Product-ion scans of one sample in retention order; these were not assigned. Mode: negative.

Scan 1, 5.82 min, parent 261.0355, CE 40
peakList = {261.0360: 40, 241.0161: 7, 240.9861: 12, 232.9824: 6, 221.0054: 11, 220.9805: 8, 212.9970: 5, 205.8609: 4, 204.9889: 5, 200.9970: 10, 197.0028: 4, 194.9870: 5, 193.0475: 100, 193.0080: 4, 192.9897: 7, 187.0970: 5, 180.9902: 6, 176.9965: 5, 173.0014: 7, 170.9869: 5, 167.0681: 20, 166.9911: 5, 154.9916: 8, 152.9950: 8, 146.9861: 7, 146.9220: 8, 144.9901: 5, 128.9950: 11, 127.0752: 7, 125.0957: 5, 116.9944: 7, 115.9192: 6, 99.9244: 11, 94.9936: 8, 92.9944: 5, 90.9323: 15}

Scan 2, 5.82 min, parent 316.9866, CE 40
peakList = {316.9884: 22, 297.0003: 8, 284.9742: 7, 276.9891: 9, 256.9815: 11, 253.0116: 4, 233.0040: 5, 232.9812: 9, 228.9888: 7, 214.9938: 6, 213.0150: 5, 212.9954: 14, 204.9893: 4, 200.9966: 4, 193.0084: 6, 192.9908: 10, 190.9924: 4, 189.0144: 4, 182.9866: 4, 180.9901: 4, 180.9721: 8, 173.0014: 7, 172.9848: 5, 169.0075: 11, 166.9920: 5, 164.9958: 11, 152.9952: 4, 149.0010: 6, 144.9894: 7, 132.9898: 4, 128.9948: 8, 120.9895: 5, 116.9945: 10, 112.9844: 100, 92.9943: 6, 68.9945: 4}

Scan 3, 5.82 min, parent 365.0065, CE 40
peakList = {365.0050: 100, 345.0125: 28, 324.9908: 19, 281.0239: 23, 261.0164: 36, 260.9785: 18, 256.9844: 27, 241.0114: 52, 236.9957: 23, 232.9828: 18, 228.9902: 23, 221.0027: 90, 218.9872: 24, 218.7437: 88, 216.9897: 33, 214.9929: 21, 213.0151: 20, 204.9887: 22, 200.9961: 66, 197.0030: 18, 194.9871: 37, 193.0080: 25, 190.9932: 22, 180.9898: 27, 178.9928: 21, 173.0011: 53, 171.0660: 23, 166.9922: 42, 164.9966: 18, 152.9948: 25, 144.9905: 18, 140.9946: 19, 128.9953: 34, 127.0760: 19, 116.9945: 33, 103.9193: 24}

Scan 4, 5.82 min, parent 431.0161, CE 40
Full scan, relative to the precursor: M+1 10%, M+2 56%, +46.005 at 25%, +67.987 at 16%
peakList = {431.0161: 53, 411.0128: 15, 384.9359: 22, 362.9509: 13, 346.9219: 17, 344.9403: 17, 327.0074: 10, 307.0039: 14, 302.9867: 14, 286.9932: 21, 270.9200: 14, 268.9850: 16, 266.9882: 31, 263.0109: 21, 256.9833: 12, 246.9809: 16, 243.0047: 31, 240.9892: 19, 238.9931: 28, 222.9989: 50, 218.9863: 31, 218.7566: 20, 216.9902: 14, 202.9916: 34, 200.9972: 15, 190.9919: 21, 178.9927: 13, 152.9952: 11, 142.8222: 10, 116.9272: 10, 94.9933: 13, 78.9579: 100, 55.0792: 10}

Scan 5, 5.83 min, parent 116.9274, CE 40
peakList = {116.9277: 100, 100.9248: 2, 99.9246: 18}

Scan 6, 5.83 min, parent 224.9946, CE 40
peakList = {209.9766: 3, 208.9987: 2, 208.9758: 56, 207.0517: 3, 205.9930: 3, 204.9892: 100, 197.0027: 2, 185.0026: 5, 184.9851: 6, 180.9884: 2, 176.9960: 11, 164.9957: 4, 158.9869: 2, 157.0864: 3, 156.9899: 10, 154.9914: 7, 150.9885: 3, 149.0015: 3, 140.9955: 3, 128.9947: 7, 116.9951: 3, 111.0049: 3, 92.9944: 9, 74.9896: 5, 68.9944: 6}

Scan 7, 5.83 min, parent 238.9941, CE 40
peakList = {238.9940: 37, 219.0075: 13, 218.9876: 27, 198.9998: 24, 198.9815: 9, 195.0039: 10, 191.0116: 4, 190.9921: 22, 183.9122: 13, 181.8963: 10, 178.9919: 31, 175.0166: 4, 174.9986: 13, 171.1008: 5, 171.0654: 100, 171.0056: 7, 170.9867: 13, 155.0112: 5, 154.9916: 27, 152.9954: 4, 150.9991: 4, 142.9914: 4, 140.9953: 4, 135.0054: 5, 132.9898: 5, 130.9918: 4, 128.9953: 7, 127.0753: 69, 123.0047: 3, 116.9946: 3, 104.9948: 5, 102.9555: 18, 96.9589: 20, 92.9945: 6, 68.9946: 4, 61.9874: 3}

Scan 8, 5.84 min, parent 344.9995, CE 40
peakList = {344.9991: 100, 324.9872: 36, 304.9854: 28, 284.9773: 24, 276.9960: 15, 256.9848: 26, 241.0102: 16, 240.9868: 16, 238.9931: 12, 228.9892: 29, 221.0021: 32, 218.9866: 23, 216.9892: 20, 214.9938: 11, 201.0156: 14, 200.9980: 36, 197.0025: 22, 194.9876: 16, 193.0076: 12, 192.9893: 25, 190.9925: 21, 188.9967: 14, 181.0086: 13, 180.9895: 24, 176.9957: 24, 173.0011: 18, 171.0040: 14, 168.1023: 14, 166.9922: 14, 156.9898: 12, 152.9948: 19, 140.9957: 14, 128.9950: 22, 116.9944: 20, 116.9277: 20, 94.9934: 17}

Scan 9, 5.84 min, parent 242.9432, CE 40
peakList = {225.1129: 10, 225.0058: 10, 223.0009: 17, 222.9814: 27, 219.7636: 8, 214.9938: 4, 208.9756: 4, 207.1017: 5, 203.0126: 8, 202.9931: 26, 195.0057: 5, 194.9867: 28, 183.0059: 6, 182.9870: 26, 178.9925: 8, 175.0389: 6, 174.9996: 5, 174.9553: 100, 166.9922: 16, 162.9991: 4, 159.0056: 5, 156.9898: 7, 154.9921: 12, 152.9958: 9, 146.9602: 80, 132.9894: 5, 130.9916: 13, 128.9954: 52, 126.9987: 6, 118.9650: 18, 116.9946: 28, 108.9897: 4, 104.9946: 5, 92.9945: 11, 68.9944: 8, 58.9926: 4}

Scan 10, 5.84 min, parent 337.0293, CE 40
peakList = {316.9857: 14, 296.9821: 14, 276.9919: 15, 272.9974: 19, 268.9842: 21, 268.8693: 9, 257.0073: 11, 256.9810: 9, 252.9893: 43, 240.9895: 18, 233.0234: 9, 232.9833: 100, 228.9898: 13, 220.9822: 8, 219.0745: 34, 213.0146: 34, 206.9861: 8, 205.0089: 8, 204.9892: 47, 202.9932: 8, 200.8793: 10, 193.0077: 39, 190.9932: 9, 188.9968: 9, 186.9979: 19, 185.0013: 9, 182.9867: 11, 180.9904: 11, 173.0012: 41, 166.9921: 55, 154.9921: 11, 152.9950: 19, 142.9914: 8, 128.9955: 9, 116.9946: 36, 92.9946: 16}

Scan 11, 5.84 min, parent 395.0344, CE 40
peakList = {362.9523: 30, 352.0619: 28, 344.9418: 36, 334.9956: 20, 314.9910: 19, 271.0000: 40, 259.0022: 22, 250.9940: 45, 247.0005: 31, 238.9925: 31, 231.0087: 32, 230.9870: 40, 227.2019: 41, 226.9936: 37, 222.9991: 37, 221.0030: 18, 219.0596: 100, 216.9902: 20, 211.0000: 51, 207.0241: 20, 206.9873: 25, 203.0115: 28, 202.9924: 52, 199.1340: 20, 199.0002: 22, 194.9868: 22, 190.9919: 35, 190.9276: 76, 187.0172: 52, 183.0056: 30, 178.9927: 57, 167.0112: 39, 146.9371: 77, 128.9949: 20, 116.9947: 25, 102.9475: 64}

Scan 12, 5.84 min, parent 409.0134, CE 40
peakList = {369.0020: 36, 346.9179: 37, 304.9836: 50, 259.0011: 37, 256.9832: 48, 241.0105: 66, 238.9946: 39, 233.0046: 53, 228.9894: 41, 225.0171: 49, 221.0036: 71, 218.9861: 56, 216.9899: 63, 214.9916: 41, 205.0493: 51, 205.0098: 45, 201.0336: 48, 200.9963: 100, 198.9988: 35, 197.0032: 35, 194.9874: 39, 193.0096: 45, 190.9919: 61, 188.9955: 44, 185.0034: 47, 180.9901: 37, 178.9923: 41, 176.9964: 37, 173.0017: 56, 168.9898: 45, 161.0018: 36, 154.9932: 38, 152.9955: 55, 140.9948: 58, 128.9954: 45, 78.9580: 83}

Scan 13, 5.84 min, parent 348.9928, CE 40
peakList = {329.0038: 32, 288.9934: 33, 285.0171: 37, 268.9856: 42, 265.0122: 39, 264.9887: 46, 246.9993: 20, 245.0043: 50, 244.9827: 47, 240.9900: 46, 226.9934: 20, 224.9960: 100, 216.9892: 70, 205.0093: 26, 204.9904: 86, 202.9926: 21, 201.0142: 49, 197.0021: 39, 194.9863: 30, 185.0009: 23, 184.9845: 25, 181.0072: 76, 178.9915: 72, 176.9958: 86, 170.9877: 21, 161.0008: 75, 156.9901: 61, 152.9957: 22, 140.9949: 51, 135.0048: 24, 132.9896: 23, 128.9947: 58, 116.9945: 28, 108.9891: 20, 94.9936: 31, 92.9946: 20}

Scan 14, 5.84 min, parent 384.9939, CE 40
peakList = {364.9874: 7, 300.9916: 6, 284.9772: 5, 248.9594: 12, 240.9887: 10, 236.9958: 15, 232.9837: 11, 231.0067: 6, 228.9886: 7, 221.0021: 9, 219.1780: 7, 217.1457: 5, 216.9892: 23, 214.9927: 6, 213.0156: 6, 212.9957: 6, 210.9986: 5, 204.9891: 7, 200.9962: 8, 194.9862: 8, 193.0080: 6, 190.9926: 5, 188.9981: 5, 185.0015: 5, 182.9855: 5, 180.9721: 12, 173.0015: 8, 170.9866: 8, 166.9918: 6, 152.9954: 6, 128.9953: 8, 116.9946: 10, 112.9843: 100, 108.9892: 5, 99.9243: 7, 92.9944: 9}

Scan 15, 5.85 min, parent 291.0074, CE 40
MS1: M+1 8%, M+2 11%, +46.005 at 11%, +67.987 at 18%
peakList = {271.0055: 13, 270.9771: 4, 250.9944: 15, 246.9809: 3, 242.9870: 3, 230.9866: 12, 227.0113: 19, 223.0202: 3, 223.0022: 5, 222.9795: 2, 210.9816: 6, 207.0045: 48, 204.9894: 8, 202.9925: 10, 194.9864: 3, 186.9980: 100, 183.0054: 2, 182.9868: 6, 178.9922: 2, 174.9986: 3, 166.9917: 63, 164.9954: 2, 162.9991: 2, 154.9917: 3, 130.9916: 5, 116.9945: 27, 116.9275: 2, 92.9943: 6, 68.9944: 2}

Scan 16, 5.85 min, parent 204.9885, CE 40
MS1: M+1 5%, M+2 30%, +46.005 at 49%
peakList = {204.9891: 100, 187.0180: 1, 185.0216: 3, 185.0023: 14, 184.9847: 3, 177.0133: 1, 176.9959: 3, 173.0014: 1, 167.0119: 1, 164.9959: 26, 161.0598: 1, 161.0214: 1, 157.0078: 2, 156.9899: 5, 154.9915: 7, 145.0089: 1, 144.9896: 7, 141.0141: 1, 140.9949: 1, 138.0183: 1, 137.0349: 1, 137.0008: 6, 135.0053: 2, 128.9944: 2, 120.9895: 1, 118.9925: 1, 117.9979: 1, 116.9945: 16, 99.0040: 4, 94.9925: 1, 92.9946: 4, 90.9978: 1, 81.0136: 1, 78.9978: 1, 70.9928: 1, 68.9945: 10}

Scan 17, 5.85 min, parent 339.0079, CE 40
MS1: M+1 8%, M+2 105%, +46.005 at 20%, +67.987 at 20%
peakList = {339.0098: 100, 320.9976: 24, 318.9849: 28, 298.9948: 36, 290.9846: 20, 278.9884: 28, 275.0128: 27, 258.9818: 24, 254.9848: 21, 252.9886: 19, 250.9938: 30, 234.9993: 36, 232.9840: 37, 230.9858: 20, 218.8685: 43, 214.9924: 88, 207.0046: 25, 204.9890: 37, 202.9925: 30, 194.9869: 86, 191.0116: 21, 186.9985: 62, 185.0028: 20, 174.8777: 37, 166.9919: 69, 164.9955: 22, 161.0018: 28, 152.9961: 22, 149.0017: 19, 140.9951: 37, 130.8878: 26, 128.9949: 47, 120.9892: 20, 116.9944: 46, 102.9475: 24, 92.9943: 52}

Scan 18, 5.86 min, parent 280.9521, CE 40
peakList = {280.9531: 100, 261.0031: 6, 260.9784: 8, 260.9486: 27, 240.9884: 14, 232.9824: 10, 221.0051: 5, 220.9813: 5, 217.0098: 3, 216.9899: 4, 213.0172: 3, 212.9971: 7, 204.9893: 5, 200.9966: 6, 197.0029: 9, 194.9862: 6, 192.9904: 6, 185.0026: 3, 180.9901: 4, 176.9965: 7, 173.0024: 5, 170.9868: 3, 166.9914: 5, 164.9955: 4, 156.9895: 4, 154.9921: 5, 152.9946: 4, 149.0013: 4, 146.9868: 5, 144.9891: 4, 132.9899: 4, 130.9912: 12, 128.9949: 9, 116.9945: 6, 92.9944: 6, 79.9561: 32}

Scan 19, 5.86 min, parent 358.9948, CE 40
peakList = {358.9920: 100, 343.9608: 3, 342.9613: 43, 340.9781: 3, 338.9886: 5, 318.9802: 5, 298.9929: 3, 291.0091: 3, 284.9741: 11, 278.9868: 4, 274.9931: 3, 268.9431: 23, 266.9618: 5, 254.9859: 6, 250.9913: 4, 230.9850: 5, 226.9917: 3, 219.8496: 4, 219.8240: 6, 214.9913: 3, 210.9989: 3, 210.9534: 5, 207.0042: 4, 206.9852: 5, 202.9913: 5, 191.0105: 4, 190.9910: 3, 186.9989: 9, 182.9855: 3, 178.9909: 5, 171.0041: 5, 167.0090: 3, 166.9912: 5, 164.9935: 3, 116.9941: 4, 74.9895: 9}

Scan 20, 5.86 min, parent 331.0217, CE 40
peakList = {310.9964: 38, 290.9822: 51, 270.9811: 27, 250.9941: 26, 246.9967: 50, 244.9837: 22, 242.9869: 28, 227.0136: 25, 226.9926: 80, 222.9791: 20, 216.9887: 25, 214.9929: 23, 207.0067: 36, 206.9863: 71, 202.9922: 34, 198.9982: 29, 194.9864: 29, 194.9238: 20, 186.9997: 35, 182.9863: 20, 179.0111: 24, 178.9915: 100, 176.9958: 20, 166.9921: 25, 163.0159: 30, 161.0006: 21, 159.0053: 36, 156.9897: 21, 154.9916: 24, 148.9174: 20, 143.0098: 22, 140.9951: 39, 128.9944: 21, 116.9945: 26, 108.9892: 21, 92.9276: 39}

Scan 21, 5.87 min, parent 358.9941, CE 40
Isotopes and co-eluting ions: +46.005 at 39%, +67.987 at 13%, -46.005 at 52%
peakList = {358.9919: 100, 343.9602: 4, 342.9612: 51, 340.9789: 4, 338.9860: 5, 318.9820: 5, 298.9919: 3, 290.9853: 5, 284.9743: 10, 274.9913: 2, 270.9993: 3, 268.9428: 23, 266.9608: 3, 254.9858: 4, 250.9922: 4, 242.9856: 3, 230.9856: 5, 215.0108: 4, 214.9902: 3, 210.9984: 3, 210.9537: 5, 207.0049: 4, 206.9854: 4, 202.9907: 5, 194.9861: 3, 186.9982: 7, 182.9859: 4, 180.9894: 3, 178.9905: 4, 171.0046: 3, 166.9910: 4, 149.0595: 3, 140.9941: 3, 116.9939: 3, 86.9852: 2, 74.9896: 9}

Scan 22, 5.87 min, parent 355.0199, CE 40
peakList = {335.0142: 17, 314.9893: 17, 294.9789: 16, 290.9865: 10, 286.9713: 10, 274.9946: 21, 271.0185: 19, 270.9818: 27, 266.9860: 11, 251.0145: 41, 246.9789: 12, 231.0061: 72, 226.9921: 16, 223.1080: 22, 222.9986: 11, 218.9869: 18, 216.9887: 10, 210.9983: 100, 206.9874: 16, 205.0079: 10, 204.9897: 43, 202.9927: 16, 199.0003: 10, 190.9918: 97, 183.0052: 13, 182.9882: 10, 178.9916: 11, 161.0006: 10, 154.9915: 14, 140.9948: 26, 131.0895: 12, 130.0865: 63, 128.9959: 11, 116.9947: 12, 116.9273: 12, 92.9946: 21}

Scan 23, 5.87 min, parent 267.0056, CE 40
peakList = {249.1107: 43, 248.9989: 10, 247.0011: 75, 238.9938: 21, 231.1005: 11, 226.9933: 80, 218.9872: 20, 216.9902: 10, 209.0790: 34, 207.0069: 14, 206.9870: 95, 202.9926: 13, 198.9990: 35, 190.9918: 15, 187.0001: 10, 182.9866: 20, 178.9919: 100, 168.9908: 12, 163.0171: 10, 163.0000: 10, 161.0015: 10, 154.9914: 15, 151.0000: 25, 146.9866: 11, 140.9947: 39, 138.0185: 48, 136.9845: 22, 130.9930: 13, 130.9432: 15, 128.9946: 21, 116.9945: 32, 116.9273: 44, 115.9192: 21, 99.9247: 9, 92.9946: 11, 68.9946: 22}

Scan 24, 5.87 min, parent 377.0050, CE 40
peakList = {377.0035: 14, 359.9948: 3, 359.0410: 3, 358.9933: 39, 356.9978: 3, 342.9613: 14, 336.9911: 2, 316.9875: 3, 309.0580: 9, 296.9780: 3, 288.9879: 2, 284.9737: 34, 268.9835: 6, 268.9429: 15, 266.9634: 3, 253.0099: 3, 244.9819: 2, 242.0748: 4, 241.0726: 100, 233.0030: 4, 228.9882: 3, 224.9959: 3, 219.2737: 3, 212.9966: 4, 209.0024: 3, 205.0078: 3, 204.9890: 4, 200.9971: 3, 198.0665: 20, 188.9958: 4, 185.0010: 5, 181.0073: 3, 178.9919: 4, 161.0007: 3, 140.9948: 4, 116.9945: 3}

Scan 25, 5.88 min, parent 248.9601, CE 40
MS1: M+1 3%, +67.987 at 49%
peakList = {229.0104: 7, 228.9900: 22, 221.0043: 2, 220.9836: 3, 209.0040: 10, 208.9849: 3, 200.9966: 5, 189.0159: 2, 188.9966: 13, 185.0023: 3, 182.9868: 10, 181.0084: 4, 180.9903: 5, 180.9721: 2, 178.9926: 7, 168.9898: 3, 164.9961: 7, 161.0013: 8, 154.9915: 5, 152.9951: 2, 140.9945: 8, 132.9900: 4, 130.9921: 3, 116.9945: 15, 112.9844: 100, 108.9896: 3, 104.9946: 2, 92.9944: 6, 68.9942: 3}

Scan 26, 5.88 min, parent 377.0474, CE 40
peakList = {358.9936: 36, 342.9619: 13, 309.0604: 9, 285.9744: 2, 285.0079: 2, 284.9742: 33, 284.9387: 2, 268.9810: 2, 268.9436: 13, 266.9641: 3, 250.9932: 2, 242.0762: 5, 241.0727: 100, 240.9904: 3, 233.0042: 6, 229.0100: 3, 219.8131: 7, 213.0170: 2, 212.9971: 3, 209.0035: 3, 205.0088: 3, 204.9894: 4, 202.9932: 2, 198.0668: 19, 193.0105: 2, 188.9961: 3, 185.0019: 4, 178.9938: 2, 164.9956: 2, 161.0016: 2, 140.9951: 3, 128.9953: 2, 115.9196: 2, 74.9896: 3, 68.9944: 2}

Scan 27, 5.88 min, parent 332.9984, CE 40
peakList = {332.9952: 100, 312.9875: 23, 292.9864: 13, 272.9805: 15, 269.0221: 9, 266.9867: 5, 264.9910: 8, 252.9916: 10, 249.0177: 26, 244.9818: 18, 231.0066: 12, 229.0100: 44, 228.9886: 8, 226.9938: 6, 224.9973: 8, 220.8955: 14, 216.9891: 17, 209.0024: 60, 206.9865: 19, 204.9892: 14, 188.9962: 58, 182.9869: 7, 181.0074: 22, 179.0119: 10, 178.9922: 22, 176.9967: 7, 168.9903: 13, 166.9923: 6, 161.0008: 27, 160.9863: 5, 140.9948: 26, 128.9953: 6, 116.9946: 12, 116.9276: 10, 108.9896: 7, 92.9945: 7}

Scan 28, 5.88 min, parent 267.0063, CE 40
peakList = {249.1104: 45, 248.9993: 10, 247.0010: 68, 238.9943: 21, 231.0992: 9, 226.9932: 96, 218.9863: 24, 216.9891: 11, 209.0788: 64, 207.0067: 12, 206.9869: 91, 202.9925: 12, 198.9987: 31, 190.9925: 15, 182.9866: 20, 178.9920: 100, 168.9907: 12, 163.0168: 15, 162.9999: 11, 159.0050: 9, 154.9917: 15, 151.0000: 23, 143.0103: 11, 141.0908: 11, 140.9946: 44, 138.0184: 58, 136.9845: 23, 130.9929: 15, 130.9432: 16, 128.9949: 22, 116.9944: 30, 116.9274: 47, 115.9194: 22, 99.9243: 9, 92.9944: 10, 68.9945: 20}

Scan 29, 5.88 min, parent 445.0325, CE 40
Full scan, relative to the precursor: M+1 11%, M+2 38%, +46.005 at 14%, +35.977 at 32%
peakList = {321.0090: 7, 309.0593: 10, 300.9877: 8, 284.9762: 11, 280.9803: 10, 277.3013: 6, 262.9944: 8, 260.9977: 16, 252.9870: 8, 250.9933: 6, 241.0727: 100, 240.9905: 20, 237.0149: 19, 233.0025: 11, 228.9903: 10, 219.1146: 24, 219.0872: 24, 217.0074: 16, 212.9961: 15, 211.0007: 8, 198.0662: 20, 197.0020: 19, 185.0016: 8, 180.9904: 9, 178.9939: 6, 176.9961: 7, 130.9432: 9, 96.9902: 6, 68.9946: 7}

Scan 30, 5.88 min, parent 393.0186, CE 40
peakList = {372.9924: 38, 360.9914: 26, 352.9901: 32, 312.9882: 29, 309.0199: 25, 304.9890: 31, 288.9863: 29, 269.0079: 30, 268.9803: 39, 264.9899: 24, 248.9966: 100, 240.9892: 54, 228.9905: 64, 225.0147: 44, 221.1600: 37, 221.1338: 50, 221.0026: 72, 218.9868: 49, 216.9895: 50, 205.0074: 44, 204.9887: 25, 202.9927: 28, 200.9966: 89, 198.9996: 25, 197.0028: 25, 190.9920: 39, 188.9977: 27, 185.0005: 47, 180.9893: 44, 178.9917: 36, 173.0014: 27, 154.9922: 26, 152.9944: 26, 128.9955: 38, 92.9949: 27, 68.9943: 26}

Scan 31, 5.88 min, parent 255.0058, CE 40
peakList = {235.0024: 43, 234.9802: 18, 227.0781: 20, 226.9929: 9, 215.0130: 15, 214.9929: 100, 212.0461: 10, 211.1333: 8, 209.0788: 14, 206.9869: 24, 195.0062: 18, 194.9869: 77, 190.9929: 19, 187.0167: 7, 186.9993: 19, 178.9920: 20, 175.0000: 10, 171.0232: 10, 171.0051: 8, 170.9866: 44, 169.0069: 6, 166.9920: 58, 164.9955: 9, 159.0047: 7, 151.0166: 21, 143.0106: 6, 142.9915: 39, 140.9948: 25, 138.9992: 8, 131.0106: 11, 128.9946: 33, 116.9945: 21, 111.0041: 8, 104.9944: 12, 92.9944: 33, 68.9944: 6}

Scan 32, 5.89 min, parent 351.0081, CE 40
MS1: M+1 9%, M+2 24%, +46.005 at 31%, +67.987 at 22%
peakList = {331.0038: 11, 310.9960: 12, 290.9868: 16, 287.0146: 19, 268.9864: 10, 267.0092: 41, 262.9940: 10, 246.9996: 91, 244.9840: 13, 242.9879: 11, 226.9932: 100, 223.7493: 8, 220.9840: 12, 219.0063: 11, 216.9886: 19, 214.9931: 13, 206.9867: 89, 204.9897: 8, 202.9926: 8, 198.9983: 41, 197.0029: 13, 194.9869: 9, 182.9866: 8, 178.9917: 82, 170.9867: 10, 166.9924: 10, 161.0012: 12, 156.9898: 11, 154.9919: 20, 152.9963: 9, 140.9948: 38, 128.9951: 15, 116.9946: 14, 108.9897: 11, 92.9942: 16, 68.9947: 8}

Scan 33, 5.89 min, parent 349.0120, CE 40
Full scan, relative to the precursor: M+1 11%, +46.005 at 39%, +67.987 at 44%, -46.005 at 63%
peakList = {328.9857: 17, 308.9802: 16, 288.9911: 25, 268.9857: 25, 265.0122: 23, 264.9886: 25, 245.0048: 34, 244.9790: 33, 240.9890: 38, 226.9919: 15, 224.9966: 48, 219.7449: 34, 216.9885: 48, 214.9932: 15, 212.9961: 19, 205.0086: 21, 204.9895: 54, 201.0140: 26, 200.9957: 18, 197.0026: 35, 194.9856: 20, 185.0016: 21, 184.9843: 16, 181.0074: 40, 180.9905: 13, 178.9920: 48, 176.9963: 35, 164.9954: 15, 161.0006: 36, 156.9893: 27, 152.9951: 13, 140.9947: 31, 128.9952: 33, 116.9945: 20, 116.9272: 100, 92.9946: 17}

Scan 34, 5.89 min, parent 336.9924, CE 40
peakList = {336.9955: 36, 316.9877: 19, 276.9910: 12, 272.9962: 22, 268.9814: 15, 257.0080: 9, 256.9842: 13, 252.9897: 48, 240.9895: 13, 236.9987: 12, 233.0210: 13, 232.9835: 100, 228.9873: 16, 219.7753: 20, 216.9910: 10, 213.0145: 48, 209.0794: 7, 204.9888: 55, 202.9929: 9, 200.9965: 11, 200.8806: 8, 193.0073: 55, 188.9970: 11, 186.9980: 16, 185.0023: 8, 182.9875: 10, 180.9902: 7, 173.0009: 50, 172.8852: 7, 166.9918: 46, 164.9962: 8, 154.9915: 8, 152.9951: 20, 140.9946: 9, 116.9945: 45, 92.9947: 11}

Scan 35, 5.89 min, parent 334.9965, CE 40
peakList = {334.9922: 100, 314.9854: 50, 294.9836: 40, 274.9952: 30, 266.9855: 33, 254.9881: 22, 250.9926: 21, 231.0089: 52, 230.9863: 30, 228.9895: 22, 226.9929: 22, 220.8038: 22, 218.9871: 23, 211.0002: 57, 210.9806: 23, 209.0795: 39, 207.0057: 27, 202.9938: 31, 191.0115: 22, 190.9921: 70, 186.9985: 41, 182.9869: 59, 178.9921: 36, 171.0056: 30, 166.9917: 49, 154.9916: 23, 152.9958: 18, 143.0107: 22, 140.9951: 33, 130.9430: 22, 128.9956: 25, 116.9945: 59, 115.9197: 23, 111.0050: 22, 92.9945: 36, 68.9946: 22}

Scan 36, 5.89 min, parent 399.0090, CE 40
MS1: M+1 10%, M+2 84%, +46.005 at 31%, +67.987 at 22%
peakList = {378.9946: 23, 338.9891: 17, 335.0147: 15, 331.0413: 100, 318.9826: 17, 315.0086: 18, 295.0037: 15, 290.9885: 23, 281.0655: 42, 274.9915: 43, 266.9858: 19, 263.0541: 33, 256.9847: 20, 254.9860: 42, 251.0129: 20, 246.9993: 20, 234.9816: 32, 231.0045: 62, 228.9883: 20, 226.9932: 46, 216.9889: 15, 214.9930: 18, 210.9988: 69, 209.0030: 18, 206.9872: 44, 198.9984: 20, 198.0667: 21, 195.0642: 20, 190.9917: 68, 178.9913: 45, 140.9947: 40, 128.9944: 21, 96.9684: 16, 92.9275: 15, 78.9578: 65, 68.9946: 18}

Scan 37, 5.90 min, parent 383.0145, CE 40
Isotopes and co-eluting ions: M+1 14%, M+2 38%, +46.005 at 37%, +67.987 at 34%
peakList = {363.0013: 21, 322.9983: 11, 302.9872: 12, 299.0121: 34, 279.0074: 54, 259.0002: 78, 256.9840: 15, 254.9874: 16, 252.9901: 10, 238.9933: 100, 232.9842: 20, 231.0049: 26, 229.0111: 10, 226.9933: 9, 218.9865: 69, 216.9893: 16, 214.9926: 13, 210.9990: 45, 209.0039: 11, 206.9866: 15, 204.9896: 12, 200.9959: 10, 193.0075: 9, 190.9922: 67, 188.9968: 13, 180.9918: 9, 178.9914: 17, 170.9874: 9, 166.9916: 16, 161.0011: 9, 154.9908: 11, 152.9949: 14, 140.9944: 15, 116.9945: 16, 94.9933: 11, 92.9946: 15}

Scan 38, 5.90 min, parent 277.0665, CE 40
peakList = {257.0075: 2, 256.9846: 6, 236.9979: 5, 228.9886: 4, 216.9897: 8, 212.9951: 9, 210.0826: 3, 209.0791: 100, 209.0063: 2, 192.9888: 72, 188.9965: 3, 183.0041: 3, 181.0837: 8, 162.9979: 5, 141.0910: 12, 140.9948: 3}

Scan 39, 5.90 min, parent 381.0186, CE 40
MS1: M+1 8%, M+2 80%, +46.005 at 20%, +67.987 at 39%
peakList = {361.0066: 49, 340.9880: 35, 300.9919: 25, 296.9925: 23, 276.9904: 46, 264.9910: 31, 259.0006: 26, 257.0062: 51, 256.9839: 73, 252.9911: 33, 244.9836: 29, 238.9940: 23, 236.9954: 82, 233.0215: 24, 228.9888: 71, 226.9937: 24, 218.9874: 23, 217.0109: 24, 216.9904: 63, 213.0153: 62, 209.0025: 49, 202.1089: 79, 196.9844: 26, 193.0076: 100, 190.9925: 42, 188.9959: 66, 178.9922: 43, 173.0011: 73, 168.9897: 43, 164.9961: 30, 161.0015: 35, 152.9952: 49, 140.9951: 35, 128.9951: 27, 116.9274: 96, 78.9579: 31}

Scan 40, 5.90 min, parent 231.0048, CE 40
peakList = {231.0069: 56, 221.7585: 6, 210.9990: 61, 210.9813: 51, 202.9930: 16, 190.9922: 100, 187.0178: 5, 182.9867: 76, 171.0052: 10, 170.9867: 25, 167.0117: 6, 166.9925: 9, 164.9957: 6, 163.0390: 6, 162.9986: 16, 161.0011: 6, 160.9855: 4, 154.9918: 14, 147.0054: 8, 144.9892: 11, 143.0105: 5, 142.9918: 14, 140.9946: 24, 135.0044: 4, 132.9897: 5, 130.9912: 17, 126.9994: 5, 119.0104: 4, 116.9945: 63, 104.9944: 8, 99.9246: 7, 94.9927: 5, 92.9945: 11, 80.9947: 4, 78.9989: 5, 68.9947: 8}

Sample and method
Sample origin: Edwardsiella tarda
Acquired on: Agilent 6470A
Strain: ATCC 15947
Treatment: exogenous L-arginine
Medium: M9 minimal medium
Time: 5 h
Material: Bacterial cells
Run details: sample source: Wild-type
Data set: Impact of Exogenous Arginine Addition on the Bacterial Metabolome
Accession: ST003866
